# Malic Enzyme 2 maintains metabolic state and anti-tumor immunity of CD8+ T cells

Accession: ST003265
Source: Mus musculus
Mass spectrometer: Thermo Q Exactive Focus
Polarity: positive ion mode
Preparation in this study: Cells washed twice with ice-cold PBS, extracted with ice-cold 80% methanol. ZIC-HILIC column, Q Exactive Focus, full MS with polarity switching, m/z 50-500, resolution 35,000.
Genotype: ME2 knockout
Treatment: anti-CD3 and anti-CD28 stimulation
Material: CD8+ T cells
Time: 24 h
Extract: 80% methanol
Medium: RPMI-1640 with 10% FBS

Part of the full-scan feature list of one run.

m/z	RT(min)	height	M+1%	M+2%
297.991	10.80	7.3e5	8	-
116.986	10.80	7.1e5	-	-
338.968	10.80	6.8e5	11	-
420.971	10.80	5.0e5	8	-
218.034	10.80	4.7e5	-	-
176.023	10.80	4.3e5	-	-
301.141	10.80	3.2e5	24	-
278.955	10.80	3.1e5	-	-
274.975	10.80	2.8e5	-	-
360.958	10.80	2.7e5	-	-
166.052	10.80	2.6e5	-	-
330.969	10.80	2.5e5	-	-
194.022	10.80	2.2e5	-	-
316.001	10.80	2.2e5	-	-
502.974	10.80	2.1e5	-	-
183.061	10.80	1.7e5	-	-
120.966	10.80	1.7e5	-	-
248.966	10.80	1.7e5	-	-
300.024	10.80	1.6e5	-	-
256.965	10.80	1.6e5	-	-
166.054	10.80	1.6e5	-	-
329.007	10.80	1.6e5	-	-
248.026	10.80	1.3e5	-	-
102.034	10.80	1.3e5	-	-
322.990	10.80	1.3e5	-	-
200.023	10.82	2.0e6	8	-
146.165	10.82	1.5e6	-	-
150.058	10.82	1.3e6	6	5
222.005	10.82	8.4e5	-	-
247.004	10.82	4.6e5	-	-
124.024	10.82	4.2e5	-	-
154.005	10.82	4.1e5	-	-
188.176	10.82	3.7e5	-	-
112.978	10.82	3.6e5	-	-
184.045	10.82	3.0e5	-	-
187.945	10.82	2.5e5	-	-
296.957	10.82	2.0e5	-	-
90.526	10.82	2.0e5	-	-
129.139	10.82	1.9e5	-	-
282.013	10.82	1.9e5	-	-
125.107	10.82	1.6e5	-	-
378.960	10.82	1.6e5	-	-
120.102	10.83	1.8e6	-	-
143.036	10.83	1.8e5	-	-
240.109	10.83	1.4e5	-	-
169.986	10.85	1.9e6	-	-
171.149	10.85	9.4e5	-	-
104.053	10.85	1.3e5	-	-
193.118	10.87	9.0e5	-	-
204.996	10.87	4.0e5	-	-
223.006	10.87	2.4e5	-	-
251.037	10.87	1.9e5	-	-
310.965	10.87	1.6e5	-	-
332.956	10.87	1.2e5	-	-
148.004	10.88	1.6e6	-	-
316.982	10.88	5.3e5	-	-
133.032	10.88	3.4e5	-	-
240.095	10.88	2.2e5	-	-
463.979	10.88	1.4e5	-	-
74.096	10.90	1.8e6	6	-
170.129	10.90	1.4e5	-	-
295.000	10.90	1.3e5	-	-
127.021	10.90	1.2e5	-	-
257.147	10.91	1.1e6	10	-
144.102	10.91	8.2e5	-	-
130.097	10.91	7.7e5	-	-
235.165	10.91	5.7e5	-	-
246.134	10.91	2.4e5	-	-
112.087	10.91	2.4e5	-	-
216.054	10.91	2.3e5	-	-
166.084	10.91	1.8e5	-	-
222.071	10.91	1.4e5	-	-
298.057	10.91	1.2e5	-	-
156.042	10.93	1.7e6	5	8
74.071	10.93	4.0e5	-	-
247.176	10.93	3.6e5	-	-
219.026	10.93	2.1e5	-	-
70.065	10.93	1.9e5	-	-
73.076	10.93	1.3e5	-	-
275.244	10.93	1.3e5	-	-
204.123	10.94	7.6e5	11	-
128.954	10.96	1.3e6	-	-
99.092	10.96	6.9e5	-	-
118.083	10.96	6.8e5	-	-
144.927	10.96	4.5e5	-	-
153.102	10.96	1.4e5	-	-
274.910	10.97	1.4e5	-	-
158.165	10.99	2.1e6	-	-
128.954	10.99	1.4e6	-	-
115.087	10.99	1.8e5	-	-
268.893	10.99	1.2e5	-	-
173.078	11.00	1.3e5	-	-
186.995	11.02	1.5e6	-	-
85.076	11.02	2.4e5	-	-
204.995	11.02	2.1e5	-	-
234.918	11.02	2.0e5	-	-
176.139	11.03	4.7e5	10	-
139.087	11.03	1.2e5	-	-
388.317	11.09	1.4e5	-	-
181.982	11.09	1.3e5	-	-
